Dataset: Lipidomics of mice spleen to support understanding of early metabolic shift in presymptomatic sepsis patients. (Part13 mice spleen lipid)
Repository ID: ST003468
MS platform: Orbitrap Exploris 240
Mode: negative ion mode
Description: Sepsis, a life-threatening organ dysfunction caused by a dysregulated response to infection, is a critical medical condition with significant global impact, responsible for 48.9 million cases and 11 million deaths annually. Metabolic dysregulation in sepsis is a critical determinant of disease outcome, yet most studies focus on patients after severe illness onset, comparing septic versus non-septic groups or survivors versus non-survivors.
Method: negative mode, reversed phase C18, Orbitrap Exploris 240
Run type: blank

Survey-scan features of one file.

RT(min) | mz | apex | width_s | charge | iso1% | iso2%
4.04 | 448.099 | 1.3e5 | 5 | 1 | 24 | -
4.04 | 454.134 | 8.8e4 | 5 | 1 | 26 | 73
4.37 | 764.992 | 1.2e5 | 7 | - | - | -
4.37 | 775.022 | 8.0e4 | 7 | - | - | -
4.38 | 755.096 | 1.5e5 | 8 | 1 | 74 | 43
4.39 | 766.990 | 9.1e4 | 9 | - | - | -
4.39 | 753.964 | 5.8e4 | 7 | 1 | 54 | -
4.41 | 763.992 | 1.9e5 | 9 | - | - | -
4.42 | 765.990 | 2.1e5 | 8 | - | - | -
4.42 | 352.853 | 1.6e5 | 3 | - | - | -
4.42 | 774.021 | 1.4e5 | 7 | - | - | -
4.42 | 776.019 | 1.1e5 | 7 | - | - | -
4.42 | 482.812 | 1.0e5 | 3 | - | - | -
4.42 | 283.856 | 8.9e4 | 9 | - | - | -
4.42 | 767.988 | 8.1e4 | 8 | 1 | 45 | -
4.42 | 755.961 | 7.2e4 | 9 | - | - | -
4.73 | 352.853 | 1.1e5 | 4 | - | - | -
4.73 | 482.811 | 7.8e4 | 3 | - | - | -
4.78 | 882.055 | 5.1e5 | 5 | 1 | 74 | 102
4.78 | 873.159 | 4.2e5 | 5 | 1 | 80 | 63
4.78 | 892.084 | 3.0e5 | 5 | 1 | 68 | 88
4.78 | 803.196 | 1.3e5 | 6 | 1 | 78 | 73
4.78 | 920.029 | 1.2e5 | 5 | 1 | 51 | 58
4.78 | 918.031 | 7.8e4 | 5 | 1 | 63 | -
4.78 | 905.060 | 7.3e4 | 3 | 1 | 64 | 71
4.93 | 212.911 | 7.0e4 | 3 | - | - | -
5.42 | 794.021 | 6.5e4 | 5 | - | - | -
5.65 | 339.916 | 9.2e4 | 149 | - | - | -
5.74 | 840.009 | 1.1e5 | 11 | 1 | 70 | 52
5.74 | 829.115 | 8.3e4 | 11 | 1 | 71 | -
5.79 | 838.010 | 1.0e5 | 11 | 1 | 67 | -
5.95 | 255.770 | 6.0e4 | 52 | - | - | -
6.11 | 828.562 | 1.5e5 | 7 | 1 | 59 | -
6.18 | 958.072 | 3.7e5 | 7 | 1 | 73 | 51
6.18 | 948.179 | 2.2e5 | 7 | 1 | 82 | 47
6.18 | 947.178 | 2.1e5 | 7 | - | - | -
6.18 | 966.102 | 1.8e5 | 6 | 1 | 89 | -
6.18 | 877.214 | 1.2e5 | 7 | 1 | 71 | 61
6.18 | 994.049 | 6.1e4 | 6 | - | - | -
6.19 | 956.074 | 2.9e5 | 7 | 1 | 74 | -
6.19 | 995.050 | 6.7e4 | 6 | 1 | 77 | 52
6.20 | 968.101 | 2.0e5 | 7 | 1 | 70 | 48
6.20 | 352.854 | 1.6e5 | 3 | - | - | -
6.20 | 305.936 | 1.5e5 | 364 | - | - | -
6.20 | 365.884 | 1.2e5 | 755 | - | - | -
6.20 | 976.132 | 8.9e4 | 3 | 1 | 64 | -
6.20 | 361.889 | 7.1e4 | 5 | - | - | -
6.38 | 753.541 | 9.6e4 | 8 | 1 | 38 | -
6.54 | 285.853 | 6.4e4 | 33 | - | - | -
6.55 | 316.887 | 5.9e4 | 55 | - | - | -
6.58 | 259.816 | 8.1e4 | 732 | - | - | -
6.58 | 203.082 | 7.0e4 | 24 | - | - | -
6.59 | 578.236 | 6.2e4 | 7 | - | - | -
6.60 | 740.546 | 1.0e6 | 7 | 1 | 42 | 11
6.60 | 808.533 | 1.1e5 | 7 | 1 | 42 | -
6.61 | 593.122 | 8.3e4 | 21 | - | - | -
6.61 | 739.539 | 7.4e4 | 7 | - | - | -
6.61 | 870.504 | 6.3e4 | 7 | 1 | 54 | -
6.62 | 553.233 | 6.8e5 | 7 | 1 | 28 | 89
6.62 | 563.261 | 1.5e5 | 7 | 1 | 31 | 66
6.62 | 223.839 | 1.1e5 | 758 | - | - | -
6.62 | 576.239 | 6.9e4 | 9 | - | - | -
6.62 | 220.845 | 6.1e4 | 181 | - | - | -
6.64 | 557.227 | 2.0e5 | 7 | 1 | 37 | -
6.64 | 597.240 | 6.7e4 | 7 | - | - | -
6.81 | 255.822 | 2.1e5 | 760 | - | - | -
6.82 | 644.851 | 5.8e4 | 10 | - | - | -
6.83 | 257.819 | 2.3e5 | 761 | - | - | -
6.93 | 352.853 | 2.3e5 | 3 | - | - | -
6.93 | 420.841 | 1.1e5 | 5 | - | - | -
6.93 | 212.911 | 1.0e5 | 3 | - | - | -
6.93 | 205.988 | 1.0e5 | 3 | - | - | -
6.93 | 307.935 | 8.1e4 | 3 | - | - | -
6.93 | 361.889 | 6.9e4 | 3 | - | - | -
6.93 | 550.799 | 6.2e4 | 7 | - | - | -
6.93 | 227.796 | 6.1e4 | 4 | - | - | -
7.03 | 782.637 | 8.7e5 | 9 | 1 | 49 | 12
7.03 | 850.624 | 9.3e4 | 9 | 1 | 56 | -
7.39 | 351.941 | 5.8e4 | 113 | - | - | -
7.48 | 283.856 | 8.2e4 | 13 | - | - | -
7.77 | 341.913 | 8.8e4 | 135 | - | - | -
7.94 | 352.853 | 1.6e5 | 3 | - | - | -
7.94 | 225.799 | 8.0e4 | 3 | - | - | -
7.94 | 482.811 | 7.7e4 | 5 | - | - | -
7.94 | 212.911 | 6.7e4 | 10 | - | - | -
7.94 | 469.781 | 6.5e4 | 5 | - | - | -
7.94 | 227.796 | 5.8e4 | 8 | - | - | -
8.05 | 1030.092 | 1.7e5 | 10 | - | - | -
8.07 | 1040.122 | 1.1e5 | 10 | 1 | 85 | 105
8.07 | 952.234 | 6.8e4 | 11 | 1 | 96 | -
8.07 | 1044.119 | 6.6e4 | 9 | - | - | -
8.08 | 1032.090 | 2.5e5 | 9 | 1 | 67 | 54
8.10 | 1031.093 | 1.7e5 | 9 | - | - | -
8.10 | 1021.196 | 1.6e5 | 8 | 1 | 86 | 78
8.13 | 951.233 | 7.0e4 | 11 | - | - | -
8.14 | 205.988 | 7.7e4 | 9 | - | - | -
8.15 | 616.224 | 1.0e5 | 22 | - | - | -
8.18 | 494.244 | 8.9e4 | 11 | - | - | -
8.18 | 855.562 | 5.9e4 | 10 | 1 | 53 | -
8.19 | 219.845 | 7.6e5 | 762 | - | - | -
8.19 | 796.597 | 2.2e5 | 10 | - | - | -
8.19 | 308.908 | 1.3e5 | 547 | - | - | -
8.19 | 995.548 | 1.2e5 | 7 | - | - | -
8.19 | 203.074 | 6.5e4 | 23 | - | - | -
8.21 | 865.591 | 3.2e5 | 10 | 1 | 57 | -
8.21 | 927.561 | 1.9e5 | 10 | 1 | 46 | 15
8.21 | 933.578 | 9.6e4 | 9 | 1 | 53 | -
8.21 | 607.328 | 8.7e4 | 20 | 1 | 33 | -
8.21 | 1063.537 | 7.8e4 | 7 | - | - | -
8.22 | 797.603 | 3.3e6 | 10 | 1 | 45 | 14
8.22 | 221.842 | 5.2e5 | 760 | - | - | -
8.22 | 349.944 | 9.6e4 | 285 | - | - | -
8.22 | 849.565 | 8.2e4 | 11 | 1 | 30 | -
8.23 | 217.866 | 3.8e5 | 541 | - | - | -
8.23 | 787.575 | 1.0e5 | 10 | - | - | -
8.23 | 273.827 | 9.4e4 | 46 | - | - | -
8.23 | 227.894 | 7.8e4 | 18 | - | - | -
8.23 | 212.911 | 7.3e4 | 3 | - | - | -
8.23 | 283.856 | 7.3e4 | 37 | - | - | -
8.23 | 231.871 | 6.9e4 | 25 | - | - | -
8.23 | 482.811 | 6.5e4 | 7 | - | - | -
8.23 | 618.221 | 6.3e4 | 70 | - | - | -
8.24 | 313.968 | 1.2e5 | 30 | - | - | -
8.24 | 201.802 | 1.2e5 | 104 | - | - | -
8.24 | 275.824 | 9.7e4 | 15 | - | - | -
8.24 | 996.552 | 6.3e4 | 8 | - | - | -
8.24 | 789.574 | 5.9e4 | 7 | - | - | -
8.28 | 303.939 | 2.0e5 | 389 | - | - | -
8.32 | 252.927 | 6.4e4 | 64 | - | - | -
8.51 | 232.764 | 6.5e4 | 49 | - | - | -
8.68 | 212.911 | 8.3e4 | 5 | - | - | -
8.82 | 709.551 | 1.5e5 | 10 | - | - | -
8.85 | 456.862 | 6.5e4 | 17 | - | - | -
8.86 | 710.554 | 6.9e4 | 10 | - | - | -
9.17 | 209.834 | 2.3e5 | 747 | - | - | -
9.18 | 491.359 | 7.1e4 | 9 | - | - | -
9.19 | 325.184 | 4.4e5 | 11 | 1 | 21 | -
9.19 | 311.169 | 4.3e5 | 12 | - | - | -
9.19 | 288.936 | 2.6e5 | 754 | - | - | -
9.19 | 372.901 | 1.9e5 | 769 | - | - | -
9.19 | 508.876 | 1.6e5 | 125 | - | - | -
9.19 | 576.863 | 9.7e4 | 19 | - | - | -
9.19 | 524.850 | 6.2e4 | 17 | - | - | -
9.19 | 706.821 | 6.0e4 | 79 | - | - | -
9.20 | 297.153 | 1.8e5 | 11 | 1 | 20 | -
9.20 | 570.846 | 1.6e5 | 205 | - | - | -
9.20 | 265.148 | 9.6e4 | 12 | - | - | -
9.22 | 207.837 | 6.8e5 | 748 | - | - | -
9.22 | 205.840 | 6.6e5 | 748 | - | - | -
9.22 | 339.200 | 2.4e5 | 13 | 1 | 25 | -
9.22 | 231.917 | 2.0e5 | 195 | - | - | -
9.22 | 421.226 | 1.4e5 | 10 | 1 | 27 | -
9.22 | 241.946 | 7.8e4 | 13 | - | - | -
9.22 | 618.786 | 5.9e4 | 9 | - | - | -
9.23 | 229.920 | 3.3e5 | 668 | - | - | -
9.23 | 312.172 | 8.7e4 | 11 | - | - | -
9.24 | 440.889 | 2.6e5 | 624 | - | - | -
9.38 | 349.944 | 1.0e5 | 242 | - | - | -
9.42 | 294.885 | 1.2e5 | 756 | - | - | -
9.53 | 228.846 | 1.1e5 | 624 | - | - | -
9.57 | 212.911 | 7.6e4 | 5 | - | - | -
9.79 | 305.936 | 1.4e5 | 238 | - | - | -
9.94 | 265.850 | 6.8e4 | 122 | - | - | -
10.01 | 232.764 | 6.6e4 | 124 | - | - | -
10.41 | 225.798 | 7.2e4 | 3 | - | - | -
10.55 | 1106.110 | 1.9e5 | 11 | 1 | 69 | 55
10.55 | 1104.112 | 1.3e5 | 11 | 1 | 90 | -
10.56 | 1114.141 | 8.0e4 | 7 | 1 | 97 | 110
10.59 | 1095.215 | 9.2e4 | 11 | 1 | 85 | 81
10.66 | 212.911 | 7.1e4 | 3 | - | - | -
10.66 | 225.798 | 6.2e4 | 3 | - | - | -
10.81 | 212.911 | 8.5e4 | 2 | - | - | -
10.99 | 230.843 | 8.2e4 | 562 | - | - | -
11.05 | 352.853 | 1.0e5 | 4 | - | - | -
11.22 | 249.978 | 6.9e5 | 3 | - | - | -
11.22 | 239.949 | 5.0e5 | 3 | - | - | -
11.22 | 352.853 | 2.8e5 | 3 | - | - | -
11.22 | 303.939 | 2.2e5 | 238 | - | - | -
11.22 | 231.932 | 1.6e5 | 3 | - | - | -
11.22 | 241.946 | 1.5e5 | 3 | - | - | -
11.22 | 205.988 | 1.1e5 | 4 | - | - | -
11.22 | 307.936 | 1.0e5 | 3 | - | - | -
11.22 | 225.798 | 9.0e4 | 4 | - | - | -
11.22 | 482.811 | 8.7e4 | 5 | - | - | -
11.22 | 283.856 | 7.8e4 | 22 | - | - | -
11.22 | 304.870 | 7.1e4 | 5 | - | - | -
11.22 | 361.889 | 6.6e4 | 4 | - | - | -
11.22 | 323.997 | 6.3e4 | 3 | - | - | -
11.25 | 341.913 | 9.8e4 | 232 | - | - | -
11.25 | 212.911 | 8.1e4 | 4 | - | - | -
11.69 | 225.799 | 6.6e4 | 6 | - | - | -
11.70 | 212.911 | 9.0e4 | 6 | - | - | -
12.03 | 339.916 | 9.4e4 | 230 | - | - | -
12.20 | 212.911 | 7.3e4 | 4 | - | - | -
12.21 | 248.900 | 1.1e5 | 601 | - | - | -
12.33 | 263.852 | 6.0e4 | 69 | - | - | -
12.37 | 430.860 | 6.5e4 | 10 | - | - | -
12.61 | 433.871 | 6.9e4 | 123 | - | - | -
12.92 | 352.854 | 1.1e5 | 3 | - | - | -
12.92 | 212.911 | 8.1e4 | 5 | - | - | -
